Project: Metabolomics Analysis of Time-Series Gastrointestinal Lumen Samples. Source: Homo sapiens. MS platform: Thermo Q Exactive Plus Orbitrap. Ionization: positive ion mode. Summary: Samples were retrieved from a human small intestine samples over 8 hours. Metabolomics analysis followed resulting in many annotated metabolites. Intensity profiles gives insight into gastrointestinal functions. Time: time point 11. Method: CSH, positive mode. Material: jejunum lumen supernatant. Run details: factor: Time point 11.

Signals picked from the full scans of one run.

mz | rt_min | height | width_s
141.1392 | 1.57 | 1.4e5 | 5
447.3486 | 1.57 | 1.3e5 | 8
436.2837 | 1.58 | 1.4e5 | 3
214.1019 | 1.59 | 7.5e5 | 19
522.1330 | 1.59 | 1.7e5 | 3
678.4812 | 1.59 | 1.6e5 | 3
522.5700 | 1.59 | 1.4e5 | 3
130.5868 | 1.59 | 7.2e5 | 3
1065.6910 | 1.59 | 5.3e5 | 2
612.3271 | 1.59 | 5.2e5 | 4
130.5899 | 1.59 | 4.7e5 | 3
560.3132 | 1.59 | 4.3e5 | 3
606.3108 | 1.59 | 2.4e5 | 3
380.2599 | 1.59 | 1.8e5 | 2
523.3141 | 1.59 | 1.1e5 | 2
602.2978 | 1.60 | 2.2e5 | 2
130.8376 | 1.60 | 2.1e5 | 3
680.3146 | 1.60 | 1.7e5 | 4
130.8407 | 1.60 | 1.4e5 | 2
674.2974 | 1.60 | 1.2e5 | 2
634.4550 | 1.61 | 6.5e5 | 3
197.1682 | 1.61 | 1.6e5 | 9
424.3436 | 1.62 | 3.3e5 | 4
411.3235 | 1.62 | 2.2e5 | 5
142.9968 | 1.62 | 2.2e5 | 11
366.3383 | 1.62 | 6.9e5 | 3
183.1023 | 1.63 | 8.3e5 | 3
410.3645 | 1.63 | 2.7e5 | 3
304.1764 | 1.63 | 1.4e5 | 5
384.3122 | 1.64 | 7.7e5 | 3
548.3731 | 1.64 | 7.3e5 | 3
428.3385 | 1.64 | 4.0e5 | 3
507.3314 | 1.64 | 3.7e5 | 3
347.1997 | 1.64 | 3.6e5 | 3
542.4441 | 1.64 | 3.5e5 | 3
142.0044 | 1.64 | 3.3e5 | 14
321.2436 | 1.64 | 3.0e5 | 2
391.2259 | 1.64 | 3.0e5 | 3
340.2860 | 1.64 | 2.9e5 | 3
396.3489 | 1.64 | 2.7e5 | 3
125.5915 | 1.64 | 2.4e5 | 3
639.4616 | 1.64 | 2.3e5 | 3
485.3486 | 1.64 | 2.2e5 | 4
147.0810 | 1.64 | 2.2e5 | 3
291.2331 | 1.64 | 2.0e5 | 5
125.5942 | 1.64 | 1.5e5 | 3
412.3438 | 1.64 | 1.3e5 | 4
532.3391 | 1.64 | 1.2e5 | 2
526.3161 | 1.64 | 7.1e5 | 7
165.0917 | 1.64 | 5.6e5 | 3
528.4275 | 1.64 | 5.5e5 | 3
214.1504 | 1.64 | 4.1e5 | 6
514.4117 | 1.64 | 1.4e5 | 4
435.2525 | 1.64 | 1.2e5 | 3
135.1021 | 1.66 | 7.2e5 | 9
480.3462 | 1.66 | 4.2e5 | 4
272.1586 | 1.66 | 1.5e5 | 3
172.1339 | 1.68 | 3.0e5 | 3
352.2473 | 1.69 | 2.7e5 | 3
188.1289 | 1.69 | 1.4e5 | 3
146.9809 | 1.69 | 1.3e5 | 8
417.3702 | 1.69 | 1.3e5 | 2
356.9108 | 1.70 | 1.9e5 | 11
214.1470 | 1.71 | 5.5e5 | 13
438.2996 | 1.71 | 3.9e5 | 4
515.3205 | 1.71 | 2.0e5 | 4
295.1738 | 1.72 | 7.0e5 | 3
457.2822 | 1.72 | 6.8e5 | 3
482.3625 | 1.72 | 6.1e5 | 4
479.2642 | 1.72 | 4.4e5 | 3
544.3877 | 1.72 | 4.1e5 | 2
558.4033 | 1.72 | 4.0e5 | 3
491.2943 | 1.73 | 1.4e5 | 3
284.3326 | 1.74 | 3.0e5 | 3
142.0044 | 1.74 | 3.2e5 | 8
214.0714 | 1.74 | 2.3e5 | 27
198.1967 | 1.74 | 1.2e5 | 7
293.2490 | 1.76 | 2.0e5 | 5
424.8985 | 1.76 | 1.2e5 | 7
474.3807 | 1.77 | 1.7e5 | 3
214.0671 | 1.78 | 1.7e5 | 3
548.3735 | 1.78 | 6.0e5 | 4
303.2331 | 1.78 | 1.3e5 | 2
196.1810 | 1.79 | 1.5e5 | 9
441.3214 | 1.79 | 1.4e5 | 2
127.5868 | 1.80 | 4.2e5 | 4
600.3273 | 1.80 | 3.9e5 | 4
127.5899 | 1.80 | 2.8e5 | 4
548.3146 | 1.80 | 1.8e5 | 3
1041.6891 | 1.80 | 1.5e5 | 2
127.8377 | 1.80 | 1.2e5 | 3
402.3596 | 1.81 | 2.0e5 | 3
594.3101 | 1.81 | 1.6e5 | 3
668.3148 | 1.81 | 1.5e5 | 4
214.1451 | 1.81 | 4.0e5 | 4
368.3288 | 1.81 | 3.0e5 | 3
307.2281 | 1.81 | 2.6e5 | 5
304.3012 | 1.81 | 2.0e5 | 4
425.4122 | 1.81 | 1.3e5 | 2
180.1026 | 1.81 | 1.2e5 | 23
590.2980 | 1.81 | 1.2e5 | 4
214.0679 | 1.82 | 1.3e5 | 3
139.1235 | 1.84 | 5.9e5 | 38
214.0323 | 1.84 | 5.2e5 | 11
468.3106 | 1.84 | 4.1e5 | 3
515.3210 | 1.85 | 5.1e5 | 3
516.3915 | 1.85 | 4.4e5 | 5
368.3173 | 1.85 | 2.7e5 | 5
331.2856 | 1.85 | 2.5e5 | 3
560.4180 | 1.85 | 1.9e5 | 5
214.1129 | 1.85 | 1.4e5 | 8
340.2855 | 1.86 | 2.3e5 | 6
345.2414 | 1.86 | 1.6e5 | 7
214.0291 | 1.86 | 1.4e5 | 3
196.1801 | 1.87 | 1.6e5 | 14
456.3701 | 1.88 | 5.9e5 | 5
389.2680 | 1.88 | 2.0e5 | 5
411.3115 | 1.88 | 1.8e5 | 5
500.3968 | 1.88 | 1.5e5 | 4
339.2907 | 1.88 | 6.2e5 | 3
508.3784 | 1.88 | 4.3e5 | 4
557.3111 | 1.88 | 4.1e5 | 3
214.1453 | 1.88 | 3.9e5 | 2
265.2537 | 1.88 | 3.6e5 | 3
372.3488 | 1.88 | 2.8e5 | 3
198.1774 | 1.88 | 2.7e5 | 15
501.3438 | 1.88 | 2.5e5 | 3
609.3252 | 1.88 | 2.4e5 | 4
464.3154 | 1.88 | 2.3e5 | 3
603.3074 | 1.88 | 1.6e5 | 3
454.3899 | 1.88 | 1.2e5 | 7
519.3546 | 1.89 | 3.4e5 | 3
125.9867 | 1.89 | 1.7e5 | 70
600.4707 | 1.90 | 1.9e5 | 3
309.2438 | 1.90 | 1.4e5 | 4
214.0355 | 1.91 | 4.2e5 | 8
135.1021 | 1.91 | 5.5e5 | 4
453.3815 | 1.91 | 2.0e5 | 3
556.4441 | 1.91 | 1.9e5 | 3
512.4174 | 1.92 | 2.7e5 | 3
424.3649 | 1.94 | 4.1e5 | 3
468.3914 | 1.94 | 3.8e5 | 3
198.1787 | 1.94 | 1.7e5 | 2
380.3386 | 1.94 | 3.2e5 | 3
336.3273 | 1.94 | 1.7e5 | 7
320.3173 | 1.94 | 1.2e5 | 3
530.3499 | 1.95 | 6.3e5 | 3
342.3380 | 1.95 | 5.1e5 | 3
336.3122 | 1.95 | 3.1e5 | 3
502.3182 | 1.95 | 2.9e5 | 3
275.2592 | 1.95 | 1.8e5 | 3
319.2858 | 1.95 | 1.5e5 | 3
485.2917 | 1.95 | 1.3e5 | 3
433.2944 | 1.96 | 1.2e5 | 6
142.0044 | 1.97 | 3.0e5 | 25
214.9578 | 1.97 | 1.4e5 | 3
214.1130 | 1.97 | 1.2e5 | 4
441.3814 | 1.98 | 2.7e5 | 4
214.1439 | 1.99 | 2.0e5 | 5
462.3811 | 1.99 | 1.3e5 | 3
135.1021 | 2.00 | 5.8e5 | 5
415.3910 | 2.01 | 3.9e5 | 5
262.1791 | 2.01 | 1.4e5 | 3
214.0679 | 2.01 | 1.4e5 | 4
228.1971 | 2.01 | 1.4e5 | 6
214.1169 | 2.01 | 1.2e5 | 8
196.1807 | 2.02 | 1.7e5 | 13
198.1968 | 2.02 | 1.3e5 | 18
536.3817 | 2.04 | 8.3e5 | 4
541.3370 | 2.04 | 6.4e5 | 4
357.3015 | 2.04 | 2.5e5 | 4
352.3226 | 2.07 | 1.7e5 | 7
135.1021 | 2.08 | 6.0e5 | 5
278.8944 | 2.08 | 2.3e5 | 20
198.1784 | 2.08 | 1.9e5 | 3
403.3548 | 2.09 | 1.4e5 | 3
377.2677 | 2.11 | 7.8e5 | 3
424.8985 | 2.11 | 1.3e5 | 18
214.1480 | 2.13 | 5.1e5 | 24
196.1809 | 2.13 | 1.6e5 | 7
346.8823 | 2.13 | 1.4e5 | 18
214.0322 | 2.16 | 5.0e5 | 20
135.1021 | 2.17 | 5.5e5 | 4
403.3546 | 2.18 | 4.6e5 | 3
300.2910 | 2.18 | 3.9e5 | 3
252.0468 | 2.18 | 1.5e5 | 8
196.1621 | 2.18 | 1.3e5 | 42
380.2783 | 2.18 | 1.3e5 | 2
305.2487 | 2.18 | 1.2e5 | 3
214.1453 | 2.19 | 4.7e5 | 6
464.3237 | 2.19 | 1.3e5 | 3
214.0302 | 2.20 | 3.6e5 | 3
550.3891 | 2.20 | 2.6e5 | 4
469.2793 | 2.20 | 1.3e5 | 3
492.3540 | 2.21 | 1.5e5 | 3
614.3431 | 2.22 | 5.1e5 | 4
214.1492 | 2.22 | 5.0e5 | 6
131.0907 | 2.22 | 4.6e5 | 4
131.0939 | 2.22 | 2.9e5 | 4
562.3297 | 2.22 | 2.4e5 | 3
198.1775 | 2.22 | 2.4e5 | 8
682.3309 | 2.22 | 1.9e5 | 4
1069.7210 | 2.22 | 1.9e5 | 2
214.0680 | 2.22 | 1.6e5 | 7
131.3416 | 2.22 | 1.3e5 | 4
446.3285 | 2.23 | 3.5e5 | 3
377.2678 | 2.23 | 3.3e5 | 3
604.3143 | 2.23 | 1.7e5 | 4
608.3256 | 2.23 | 1.6e5 | 4
426.3594 | 2.24 | 1.7e5 | 10
398.3279 | 2.25 | 3.4e5 | 6
442.3545 | 2.25 | 3.4e5 | 5
370.2987 | 2.25 | 2.3e5 | 3
486.3807 | 2.25 | 1.3e5 | 6
135.1021 | 2.27 | 6.7e5 | 2
385.1676 | 2.27 | 1.4e5 | 3
702.5397 | 2.27 | 1.4e5 | 3
453.1555 | 2.27 | 1.3e5 | 3
341.3179 | 2.27 | 1.2e5 | 5
198.1774 | 2.28 | 2.6e5 | 2
198.1965 | 2.28 | 1.3e5 | 30
214.0352 | 2.29 | 4.5e5 | 4
504.3080 | 2.29 | 4.1e5 | 4
526.2903 | 2.29 | 2.8e5 | 4
658.5131 | 2.29 | 1.5e5 | 3
521.1432 | 2.29 | 1.2e5 | 3
614.4861 | 2.30 | 2.3e5 | 3
570.4600 | 2.32 | 2.7e5 | 3
252.0468 | 2.32 | 1.4e5 | 4
213.2283 | 2.32 | 1.2e5 | 3
526.4334 | 2.33 | 4.2e5 | 3
403.3545 | 2.35 | 2.9e5 | 3
482.4070 | 2.36 | 3.2e5 | 3
358.3693 | 2.36 | 1.9e5 | 3
492.3551 | 2.36 | 1.3e5 | 4
431.3897 | 2.36 | 1.2e5 | 2
464.3234 | 2.36 | 1.2e5 | 4
139.1235 | 2.36 | 5.5e5 | 16
438.3806 | 2.37 | 2.6e5 | 3
394.3544 | 2.38 | 1.4e5 | 3
572.3707 | 2.38 | 1.2e5 | 4
370.2987 | 2.39 | 1.7e5 | 4
348.2888 | 2.39 | 4.8e5 | 3
256.2645 | 2.39 | 2.3e5 | 3
371.3646 | 2.39 | 2.1e5 | 3
196.1789 | 2.39 | 1.6e5 | 42
135.1021 | 2.42 | 5.4e5 | 4
142.0044 | 2.43 | 3.3e5 | 22
369.3854 | 2.44 | 2.3e5 | 3
214.0306 | 2.45 | 4.0e5 | 5
198.1787 | 2.46 | 2.0e5 | 2
385.3806 | 2.46 | 1.4e5 | 4
490.3754 | 2.46 | 1.3e5 | 3
356.9107 | 2.48 | 2.5e5 | 26
214.1511 | 2.48 | 2.5e5 | 4
270.2804 | 2.48 | 1.9e5 | 3
424.8983 | 2.48 | 1.4e5 | 25
187.0582 | 2.49 | 1.8e5 | 85
353.2677 | 2.54 | 6.2e5 | 3
278.8943 | 2.54 | 2.3e5 | 26
288.9232 | 2.55 | 5.7e5 | 32
346.8823 | 2.55 | 1.5e5 | 17
388.3437 | 2.55 | 1.5e5 | 3
214.1148 | 2.55 | 1.4e5 | 4
312.3637 | 2.55 | 1.7e5 | 3
131.1629 | 2.56 | 2.6e5 | 69
337.3091 | 2.56 | 1.6e5 | 3
454.3910 | 2.56 | 1.6e5 | 4
178.1234 | 2.58 | 1.3e5 | 76
428.3177 | 2.60 | 1.9e5 | 3
404.2965 | 2.60 | 2.7e5 | 3
466.3310 | 2.61 | 6.0e5 | 4
135.1021 | 2.61 | 6.0e5 | 8
399.3959 | 2.61 | 2.8e5 | 3
354.3379 | 2.61 | 2.7e5 | 3
510.3936 | 2.61 | 2.0e5 | 5
336.2907 | 2.61 | 1.5e5 | 4
376.3201 | 2.62 | 1.9e5 | 4
456.3700 | 2.62 | 1.7e5 | 11
135.1021 | 2.63 | 6.1e5 | 4
412.3436 | 2.63 | 2.0e5 | 12
220.9352 | 2.64 | 3.1e5 | 35
439.3157 | 2.65 | 1.9e5 | 4
252.0468 | 2.65 | 1.2e5 | 4
270.2803 | 2.66 | 4.6e5 | 3
430.3907 | 2.66 | 3.0e5 | 4
214.0640 | 2.66 | 1.2e5 | 5
214.0348 | 2.66 | 4.6e5 | 3
198.1774 | 2.67 | 2.6e5 | 34
702.4970 | 2.68 | 7.0e5 | 3
353.2675 | 2.68 | 5.1e5 | 3
695.3947 | 2.68 | 4.8e5 | 3
196.1620 | 2.68 | 1.3e5 | 35
321.2438 | 2.69 | 1.5e5 | 5
538.3887 | 2.69 | 2.0e5 | 4
362.9277 | 2.69 | 1.4e5 | 31
716.5545 | 2.69 | 1.4e5 | 3
214.1129 | 2.70 | 1.6e5 | 15
672.5288 | 2.71 | 1.6e5 | 3
198.1958 | 2.71 | 1.2e5 | 12
492.2950 | 2.73 | 5.4e5 | 3
357.3014 | 2.74 | 3.5e5 | 3
628.5022 | 2.74 | 2.9e5 | 3
743.5634 | 2.74 | 2.2e5 | 2
400.3801 | 2.74 | 2.2e5 | 3
395.2575 | 2.74 | 1.4e5 | 4
349.2130 | 2.74 | 1.4e5 | 3
417.2002 | 2.74 | 1.3e5 | 3
479.1714 | 2.74 | 1.3e5 | 3
339.2907 | 2.74 | 1.2e5 | 2
547.1589 | 2.74 | 1.2e5 | 4
411.1837 | 2.75 | 1.4e5 | 3
533.4333 | 2.75 | 1.2e5 | 3
584.4758 | 2.76 | 3.3e5 | 3
214.0314 | 2.76 | 5.4e5 | 6
540.4492 | 2.77 | 3.9e5 | 3
349.2752 | 2.78 | 2.2e5 | 4
430.9152 | 2.78 | 1.3e5 | 5
346.8823 | 2.78 | 1.2e5 | 4
457.3306 | 2.79 | 1.4e5 | 3
419.2785 | 2.79 | 4.9e5 | 4
496.4228 | 2.79 | 4.0e5 | 3
135.1021 | 2.80 | 6.9e5 | 7
414.3230 | 2.80 | 2.2e5 | 4
418.3121 | 2.80 | 2.0e5 | 3
252.0468 | 2.80 | 1.4e5 | 3
452.3963 | 2.82 | 3.8e5 | 3
214.1449 | 2.83 | 3.8e5 | 2
408.3701 | 2.83 | 3.0e5 | 3
135.1021 | 2.84 | 6.4e5 | 3
585.2731 | 2.84 | 2.8e5 | 3
496.3415 | 2.84 | 1.7e5 | 4
198.1962 | 2.84 | 1.2e5 | 12
393.2004 | 2.85 | 2.5e5 | 2
364.3434 | 2.85 | 1.8e5 | 3
516.4031 | 2.85 | 1.7e5 | 3
621.4189 | 2.85 | 1.4e5 | 2
360.2227 | 2.85 | 1.4e5 | 3
241.1746 | 2.85 | 1.4e5 | 5
518.3237 | 2.85 | 1.3e5 | 3
236.1686 | 2.85 | 7.6e5 | 4
214.1479 | 2.85 | 5.4e5 | 3
387.1834 | 2.85 | 5.1e5 | 3
493.3268 | 2.85 | 4.1e5 | 3
140.0688 | 2.85 | 4.0e5 | 3
765.5461 | 2.85 | 3.7e5 | 2
471.3446 | 2.85 | 3.2e5 | 2
308.2960 | 2.85 | 3.0e5 | 2
743.5641 | 2.85 | 2.7e5 | 2
681.5073 | 2.85 | 2.6e5 | 2
395.2573 | 2.85 | 2.3e5 | 3
969.7354 | 2.85 | 2.2e5 | 2
357.3013 | 2.85 | 2.2e5 | 3
210.1108 | 2.85 | 2.0e5 | 3
689.4068 | 2.85 | 1.9e5 | 3
337.2063 | 2.85 | 1.6e5 | 3
336.2523 | 2.85 | 1.5e5 | 3
605.4545 | 2.85 | 1.3e5 | 2
303.2904 | 2.85 | 1.2e5 | 2
627.4365 | 2.85 | 1.2e5 | 2
599.4367 | 2.85 | 1.2e5 | 2
319.1957 | 2.86 | 2.3e5 | 3
374.3280 | 2.86 | 2.0e5 | 3
298.2753 | 2.86 | 2.0e5 | 5
214.1163 | 2.86 | 1.2e5 | 17
159.0272 | 2.86 | 1.2e5 | 15
469.3443 | 2.88 | 2.7e5 | 3
455.1710 | 2.88 | 2.3e5 | 5
523.1588 | 2.88 | 2.0e5 | 5
158.9647 | 2.88 | 1.7e5 | 19
514.4021 | 2.88 | 1.2e5 | 2
214.0359 | 2.89 | 4.3e5 | 11
460.2712 | 2.89 | 1.6e5 | 44
196.1599 | 2.89 | 1.6e5 | 35
135.1021 | 2.91 | 6.1e5 | 7
209.1546 | 2.91 | 5.7e5 | 3
459.4175 | 2.91 | 4.8e5 | 3
208.1707 | 2.91 | 4.4e5 | 3
191.1437 | 2.91 | 3.9e5 | 3
193.1596 | 2.91 | 3.9e5 | 3
444.3813 | 2.91 | 3.9e5 | 4
173.1332 | 2.91 | 3.4e5 | 3
266.1736 | 2.91 | 1.8e5 | 3
163.1487 | 2.91 | 1.8e5 | 2
244.1918 | 2.92 | 6.2e5 | 3
424.2841 | 2.92 | 5.6e5 | 3
227.2126 | 2.92 | 3.8e5 | 3
175.1489 | 2.92 | 3.3e5 | 3
211.1705 | 2.92 | 3.0e5 | 3
417.3701 | 2.92 | 2.8e5 | 3
236.1629 | 2.92 | 1.9e5 | 3
213.2287 | 2.92 | 1.3e5 | 7
445.4017 | 2.92 | 1.2e5 | 2
187.0624 | 2.92 | 2.6e5 | 95
554.1785 | 2.92 | 2.2e5 | 2
278.8943 | 2.93 | 2.1e5 | 10
582.2096 | 2.93 | 1.5e5 | 2
346.8822 | 2.93 | 1.4e5 | 10
555.1791 | 2.93 | 1.4e5 | 2
266.1529 | 2.93 | 1.2e5 | 3
